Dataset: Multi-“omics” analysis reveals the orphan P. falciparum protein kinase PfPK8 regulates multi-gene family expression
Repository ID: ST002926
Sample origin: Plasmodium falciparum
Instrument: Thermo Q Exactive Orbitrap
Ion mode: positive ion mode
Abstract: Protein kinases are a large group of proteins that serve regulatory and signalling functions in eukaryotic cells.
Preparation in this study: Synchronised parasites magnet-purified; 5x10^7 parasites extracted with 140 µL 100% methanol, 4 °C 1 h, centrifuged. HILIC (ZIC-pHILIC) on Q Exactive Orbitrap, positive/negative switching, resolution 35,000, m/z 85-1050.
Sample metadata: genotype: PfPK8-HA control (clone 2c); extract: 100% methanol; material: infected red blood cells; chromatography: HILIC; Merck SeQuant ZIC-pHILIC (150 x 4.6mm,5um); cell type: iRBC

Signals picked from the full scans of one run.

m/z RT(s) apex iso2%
276.196 798 1.8e5 -
235.173 798 1.8e5 -
447.264 798 1.7e5 -
550.237 798 1.5e5 -
352.055 798 1.4e5 -
90.055 798 1.3e5 -
186.136 798 1.3e5 -
285.070 798 1.2e5 -
346.047 799 5.5e5 -
340.304 799 4.9e5 -
245.186 799 4.2e5 -
203.053 799 3.2e5 -
255.095 799 2.4e5 -
495.102 799 2.3e5 -
485.333 799 2.1e5 -
188.035 799 2.0e5 -
378.212 799 1.6e5 -
302.565 799 1.5e5 -
339.753 799 1.3e5 -
85.064 799 1.2e5 -
490.248 800 2.6e5 -
768.121 801 1.2e5 -
446.261 803 7.3e5 -
223.634 803 4.6e5 -
275.160 803 2.8e5 -
633.291 803 2.0e5 -
294.206 803 1.4e5 -
219.027 804 1.3e5 -
654.269 805 2.8e5 -
220.093 805 1.8e5 -
145.050 805 1.6e5 -
615.175 805 1.5e5 -
198.097 806 8.3e5 -
632.288 806 7.7e5 -
180.087 806 7.4e5 -
112.050 806 3.3e5 -
474.123 806 2.5e5 -
100.112 806 2.2e5 -
479.271 806 2.2e5 -
311.123 807 2.0e5 -
327.142 807 1.8e5 -
362.166 807 1.8e5 -
392.033 807 1.8e5 -
340.316 808 2.2e5 -
677.134 808 2.1e5 -
261.119 808 2.0e5 -
393.289 808 1.2e5 -
308.139 808 1.2e5 -
248.096 809 2.2e5 -
452.359 809 1.5e5 -
285.048 809 1.4e5 -
372.269 810 1.5e5 -
732.553 810 1.2e5 -
655.154 811 6.4e5 -
308.077 811 2.7e5 -
371.055 811 2.4e5 -
571.308 812 2.4e5 -
237.063 812 2.3e5 -
316.150 812 2.1e5 -
100.112 812 2.1e5 -
427.048 812 1.6e5 -
597.110 812 1.3e5 -
250.048 813 5.4e5 -
97.029 813 4.7e5 -
136.056 813 3.0e5 -
130.966 813 2.3e5 -
97.025 813 1.6e5 -
163.075 813 1.5e5 -
196.133 813 1.4e5 -
481.245 813 1.4e5 -
132.965 813 1.3e5 -
300.706 813 1.2e5 -
559.158 814 1.3e6 11
87.016 814 3.1e5 -
308.128 814 2.0e5 -
98.984 814 1.6e5 -
356.755 814 1.2e5 -
1042.196 815 7.7e5 -
426.048 815 7.3e5 -
717.115 815 6.8e5 -
348.012 815 6.2e5 -
247.128 815 3.7e5 -
1064.176 815 2.6e5 -
340.204 815 2.2e5 -
348.141 815 2.1e5 -
334.260 815 2.0e5 -
368.145 815 2.0e5 -
220.081 815 1.9e5 -
269.074 815 1.6e5 -
347.900 815 1.3e5 -
212.112 816 6.1e5 -
732.191 816 4.5e5 -
193.068 816 3.5e5 -
274.187 816 2.4e5 -
265.180 816 1.7e5 -
820.181 816 1.6e5 -
314.280 816 1.5e5 -
318.130 816 1.5e5 -
1002.215 816 1.5e5 -
596.217 817 3.7e5 -
